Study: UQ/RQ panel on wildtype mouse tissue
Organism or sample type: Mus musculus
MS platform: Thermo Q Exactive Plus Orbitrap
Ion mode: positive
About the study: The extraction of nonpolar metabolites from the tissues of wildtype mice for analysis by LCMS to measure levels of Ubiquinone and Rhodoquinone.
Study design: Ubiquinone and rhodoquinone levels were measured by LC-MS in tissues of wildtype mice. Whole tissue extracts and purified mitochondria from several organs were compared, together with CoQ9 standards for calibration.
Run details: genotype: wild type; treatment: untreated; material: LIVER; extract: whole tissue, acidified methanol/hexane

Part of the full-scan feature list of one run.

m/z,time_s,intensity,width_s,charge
846.620,261,2.7e4,17,1
751.515,261,2.4e4,12,-
737.496,261,1.6e4,6,-
604.448,262,4.5e4,10,-
793.539,262,4.4e4,2,-
814.610,262,4.3e4,2,-
850.687,262,4.1e4,6,-
829.694,262,3.5e4,2,-
725.510,262,3.3e4,4,-
819.572,262,2.8e4,7,-
946.729,262,2.8e4,9,-
660.502,262,2.8e4,6,-
699.556,262,2.1e4,3,-
689.506,262,2.0e4,4,-
753.516,262,1.7e4,7,-
824.670,263,4.5e4,8,1
802.670,263,3.8e4,3,1
815.626,263,3.6e4,4,-
926.709,263,3.4e4,12,-
924.761,263,3.0e4,12,-
715.535,263,2.6e4,6,-
695.445,263,2.2e4,3,-
826.685,263,1.9e4,7,-
843.679,263,1.9e4,6,-
642.361,263,1.8e4,6,-
870.732,263,4.6e4,6,-
799.586,263,2.9e4,7,-
798.668,263,2.0e4,4,-
664.580,263,1.9e4,7,-
975.720,263,1.9e4,5,-
790.543,263,1.7e4,6,-
889.679,264,4.3e4,17,-
818.658,264,4.0e4,7,-
638.569,264,3.6e4,15,-
940.736,264,3.6e4,10,-
914.726,264,3.5e4,4,-
769.562,264,3.0e4,7,-
901.666,264,2.5e4,9,1
967.722,264,2.0e4,10,-
780.549,264,1.8e4,7,-
847.618,264,1.8e4,8,-
727.577,264,1.7e4,4,-
658.515,264,4.0e4,11,-
613.613,264,3.9e4,31,-
906.661,264,3.1e4,4,-
894.174,264,2.6e4,6,-
686.437,264,2.5e4,4,-
645.452,264,2.5e4,5,-
733.555,264,2.4e4,4,-
856.662,264,2.2e4,8,-
945.712,264,2.1e4,18,-
729.557,264,2.1e4,4,-
950.685,264,1.8e4,4,-
962.744,264,1.7e4,6,-
739.512,265,5.1e4,5,-
770.667,265,4.8e4,3,-
752.652,265,3.7e4,2,1
774.578,265,3.2e4,4,-
666.613,265,2.9e4,8,-
694.611,265,2.9e4,8,-
782.686,265,2.8e4,2,-
773.576,265,2.7e4,7,-
656.514,265,2.6e4,6,-
643.430,265,1.9e4,4,-
776.574,265,1.9e4,6,-
703.586,265,1.9e4,5,-
960.734,265,1.8e4,7,-
815.618,266,3.4e4,4,1
752.502,266,2.5e4,4,-
632.489,266,2.4e4,3,-
955.723,266,2.2e4,12,-
676.523,266,1.7e4,4,-
959.724,266,1.7e4,6,-
951.700,266,3.2e4,7,-
642.519,266,3.0e4,7,-
763.520,266,2.1e4,7,-
674.500,266,1.9e4,4,-
619.434,266,1.9e4,5,-
729.402,266,1.8e4,4,-
622.465,267,4.0e4,4,1
627.419,267,3.0e4,6,-
843.695,267,2.5e4,6,-
701.560,267,2.3e4,3,-
776.563,267,1.9e4,9,-
653.469,267,1.9e4,7,-
888.769,267,1.7e4,4,-
668.511,267,3.4e4,3,-
610.353,267,3.3e4,3,-
916.697,267,2.7e4,5,-
611.352,267,2.4e4,2,-
667.518,267,2.3e4,4,-
634.554,267,1.7e4,4,-
624.581,268,2.0e4,8,1
609.567,269,2.0e4,7,-
692.616,269,2.6e4,7,-
750.653,270,4.5e4,7,1
694.624,270,3.7e4,6,-
736.659,270,3.7e4,7,-
724.655,270,2.9e4,9,-
971.765,270,2.3e4,4,-
748.543,270,2.2e4,7,-
874.620,270,2.2e4,6,-
637.479,270,2.1e4,4,-
633.510,271,4.5e4,6,-
824.648,271,4.3e4,4,-
802.599,271,4.2e4,7,-
708.636,271,3.6e4,14,1
716.544,271,3.2e4,12,-
666.621,271,3.2e4,6,-
678.595,271,2.9e4,14,-
930.677,271,2.9e4,4,-
795.684,271,2.6e4,5,-
875.631,271,2.6e4,7,-
695.613,271,1.8e4,7,-
704.612,271,1.6e4,7,-
752.664,271,5.0e4,6,-
858.667,271,5.0e4,14,-
731.552,271,4.9e4,8,-
809.582,271,4.6e4,6,-
860.631,271,4.1e4,5,-
965.715,271,4.1e4,9,-
675.493,271,3.6e4,7,1
947.692,271,3.5e4,8,-
775.563,271,3.2e4,6,-
862.739,271,2.6e4,7,-
682.483,271,2.4e4,2,-
639.403,271,2.3e4,7,-
985.754,271,2.3e4,6,-
698.552,271,2.1e4,9,-
671.463,272,4.9e4,28,-
777.550,272,4.9e4,8,-
829.628,272,4.8e4,4,-
821.562,272,4.7e4,3,-
880.755,272,4.5e4,5,-
953.725,272,4.3e4,5,-
666.511,272,4.3e4,6,-
717.546,272,4.3e4,3,-
733.545,272,4.2e4,9,-
707.483,272,4.2e4,5,-
645.457,272,4.2e4,5,1
969.734,272,4.0e4,5,1
878.735,272,3.9e4,6,-
900.787,272,3.5e4,4,-
797.618,272,3.5e4,4,-
727.584,272,2.9e4,4,-
975.748,272,2.9e4,6,-
715.502,272,2.8e4,5,-
747.547,272,2.6e4,6,-
650.617,272,2.5e4,9,-
795.557,272,2.5e4,5,-
653.468,272,2.4e4,12,-
996.796,272,2.2e4,6,-
997.752,272,2.1e4,6,-
991.744,272,2.1e4,4,-
725.536,272,2.1e4,4,-
627.543,272,2.0e4,4,-
605.413,272,1.9e4,4,-
697.558,272,1.9e4,5,-
986.738,272,1.8e4,5,-
652.448,272,5.1e4,3,-
712.583,272,5.0e4,6,-
814.651,272,4.9e4,9,-
827.627,272,4.8e4,6,-
817.621,272,4.7e4,4,-
736.529,272,4.7e4,6,1
734.556,272,4.6e4,2,-
945.731,272,4.6e4,17,-
762.629,272,4.3e4,5,-
953.741,272,4.3e4,10,-
781.549,272,4.2e4,6,-
713.587,272,4.2e4,4,-
861.618,272,3.9e4,7,-
804.615,272,3.9e4,3,-
877.578,272,3.8e4,4,-
957.709,272,3.8e4,3,-
711.570,272,3.7e4,4,-
756.574,272,3.7e4,5,-
629.572,272,3.6e4,6,-
699.602,272,3.6e4,6,-
972.749,272,3.6e4,6,1
819.590,272,3.5e4,6,-
840.695,272,3.3e4,7,-
876.793,272,3.3e4,4,-
873.753,272,3.2e4,4,-
788.645,272,3.2e4,7,-
703.602,272,3.1e4,5,-
877.737,272,2.9e4,9,-
966.740,272,2.9e4,5,-
645.556,272,2.9e4,5,-
796.687,272,2.9e4,7,-
726.576,272,2.4e4,7,-
791.538,272,2.4e4,3,-
977.734,272,2.1e4,6,-
817.464,272,2.1e4,7,1
670.432,272,1.7e4,7,-
844.669,273,5.0e4,6,-
812.517,273,5.0e4,4,-
815.662,273,4.6e4,12,-
624.416,273,4.4e4,2,-
863.640,273,3.7e4,4,-
628.515,273,3.1e4,4,-
875.788,273,2.8e4,4,-
674.492,273,2.8e4,19,-
726.589,273,2.6e4,6,-
848.772,273,2.5e4,2,-
683.429,273,2.4e4,9,-
890.785,273,2.3e4,5,-
767.540,273,2.1e4,7,-
902.815,273,2.0e4,3,-
833.434,273,1.9e4,4,-
606.555,273,1.7e4,12,-
988.752,273,1.6e4,6,-
952.755,274,3.1e4,4,-
741.625,274,2.6e4,6,-
668.625,274,2.6e4,9,-
681.621,274,2.5e4,4,-
682.625,274,2.5e4,6,-
740.637,274,2.0e4,5,-
720.536,274,4.8e4,3,-
652.615,274,2.6e4,4,-
710.652,274,2.4e4,2,-
678.608,274,2.4e4,9,-
638.658,274,2.4e4,6,-
754.646,274,2.4e4,6,-
765.678,274,2.3e4,6,-
723.500,274,2.1e4,5,-
864.756,274,1.9e4,2,-
776.670,274,1.8e4,10,-
679.457,275,4.5e4,2,-
843.719,275,3.6e4,4,-
662.586,275,3.5e4,4,1
645.444,275,3.1e4,7,-
736.667,275,3.0e4,4,-
957.696,275,2.8e4,4,-
648.587,275,1.7e4,2,-
977.771,275,2.7e4,5,1
618.493,275,2.4e4,4,-
646.463,275,2.2e4,7,-
688.509,275,1.6e4,6,-
669.430,276,3.9e4,15,-
792.693,276,3.5e4,4,-
605.541,276,2.3e4,11,-
706.629,277,3.4e4,7,1
837.629,277,3.1e4,2,-
670.442,277,1.9e4,4,-
817.591,277,1.9e4,9,-
964.808,277,1.9e4,5,-
619.594,277,4.4e4,3,-
859.679,277,3.1e4,4,-
631.565,277,2.2e4,4,-
727.617,277,2.0e4,4,-
971.739,277,1.7e4,4,-
609.502,277,1.7e4,6,-
629.469,278,3.7e4,9,-
655.492,278,3.4e4,7,-
863.623,278,3.3e4,4,-
688.625,278,2.7e4,4,1
715.620,278,2.6e4,4,-
608.966,278,2.0e4,2,-
608.501,278,1.7e4,6,-
874.763,278,1.6e4,4,-
636.555,279,4.4e4,6,-
785.582,279,4.1e4,5,-
944.738,279,3.8e4,12,-
931.239,279,3.7e4,2,1
918.228,279,3.6e4,2,-
720.639,279,3.3e4,4,-
664.623,279,2.9e4,6,-
714.487,279,2.7e4,4,-
729.617,279,2.6e4,4,-
600.469,279,2.6e4,55,-
688.605,279,2.5e4,6,-
611.538,279,2.5e4,2,-
646.611,279,1.9e4,3,-
642.990,279,1.9e4,2,-
857.671,279,4.0e4,7,-
691.524,279,3.2e4,2,-
720.525,279,3.0e4,5,-
834.602,279,2.3e4,2,-
753.524,279,2.1e4,3,-
620.535,279,1.8e4,2,-
958.736,279,1.7e4,3,-
748.555,279,1.7e4,4,-
672.529,279,1.6e4,13,-
899.737,280,4.5e4,6,-
778.692,280,4.4e4,5,-
839.673,280,4.2e4,4,-
811.579,280,4.1e4,10,-
929.678,280,3.9e4,13,-
843.702,280,3.5e4,7,-
658.508,280,3.5e4,12,-
953.729,280,3.4e4,6,-
659.519,280,3.2e4,6,-
791.544,280,3.2e4,12,-
769.545,280,3.1e4,12,-
805.574,280,2.9e4,9,-
801.598,280,2.9e4,9,1
942.708,280,2.8e4,5,-
853.714,280,2.5e4,6,-
603.455,280,2.3e4,15,1
844.719,280,2.3e4,5,-
971.754,280,2.1e4,13,-
952.721,280,2.0e4,6,-
779.554,280,1.9e4,14,-
671.582,280,1.7e4,4,-
791.553,280,3.4e4,7,-
978.769,280,1.7e4,9,-
642.373,280,1.6e4,7,-
629.571,281,4.1e4,5,-
676.616,281,4.0e4,7,-
940.750,281,3.5e4,6,-
808.582,281,3.1e4,10,-
602.454,281,2.5e4,4,-
864.646,281,2.4e4,13,-
735.530,281,1.9e4,14,-
809.567,282,3.8e4,5,-
879.650,282,3.5e4,7,-
980.805,282,2.9e4,5,-
677.611,282,2.2e4,6,-
981.778,282,2.1e4,4,-
803.582,282,1.8e4,6,-
960.729,282,1.6e4,4,-
663.756,282,4.6e4,4,1
752.949,282,4.5e4,3,-
773.581,282,4.0e4,7,-
780.541,282,3.5e4,14,-
790.526,282,3.1e4,4,-
606.582,282,3.0e4,4,1
645.459,282,2.5e4,3,-
824.395,282,2.0e4,4,-
825.594,282,2.0e4,9,-
619.431,282,1.9e4,11,-
841.517,282,1.9e4,3,-
663.956,282,1.8e4,2,-
782.566,283,5.0e4,30,1
721.501,283,4.5e4,6,-
949.689,283,4.2e4,22,-
610.595,283,3.7e4,3,-
708.252,283,3.3e4,3,-
842.682,283,3.3e4,4,-
649.435,283,3.1e4,5,-
796.543,283,3.0e4,8,-
770.562,283,2.9e4,5,-
702.622,283,2.4e4,5,1
765.381,283,2.3e4,3,-
963.701,283,2.3e4,8,-
677.481,283,2.2e4,4,-
740.520,283,2.1e4,6,-
694.487,283,2.1e4,5,-
811.355,283,2.1e4,3,-
651.449,283,2.0e4,10,-
799.562,283,1.9e4,4,-
778.560,283,1.9e4,10,-
756.351,283,1.8e4,3,-
861.625,283,4.8e4,8,1
819.591,283,4.7e4,7,-
734.657,283,3.6e4,5,1
890.670,283,3.4e4,4,-
746.547,283,2.1e4,6,-
948.752,283,2.1e4,10,-
768.545,284,4.6e4,26,-
644.492,284,3.1e4,8,-
716.538,284,2.1e4,18,-
613.614,285,4.0e4,14,-
942.733,285,2.9e4,5,-
605.522,285,2.8e4,4,-
780.695,285,2.3e4,4,-
633.593,285,3.1e4,4,-
958.726,285,2.1e4,4,-
650.625,285,1.8e4,14,-
746.562,285,1.8e4,20,-
705.508,285,1.7e4,12,-
658.607,286,3.7e4,5,1
624.605,286,3.4e4,11,1
722.657,286,2.4e4,6,-
853.734,286,2.2e4,4,-
784.679,286,1.8e4,2,-
743.633,286,1.7e4,5,-
899.735,287,4.3e4,4,-
955.739,287,2.9e4,6,-
953.741,287,2.7e4,6,-
609.593,287,2.6e4,6,-
957.711,287,2.4e4,12,-
967.711,287,2.3e4,17,-
945.740,287,2.3e4,6,-
648.480,287,2.1e4,2,-
674.488,287,1.8e4,6,-
657.503,287,4.8e4,12,-
633.492,287,4.5e4,4,-
927.711,287,4.1e4,18,-
926.725,287,3.6e4,9,-
855.655,287,3.5e4,4,1
659.516,287,3.3e4,9,-
947.780,287,3.3e4,2,-
833.619,287,3.2e4,2,-
795.693,287,2.9e4,4,-
872.765,287,2.8e4,17,-
789.529,287,2.7e4,4,-
960.768,287,2.3e4,4,-
660.503,287,2.2e4,4,-
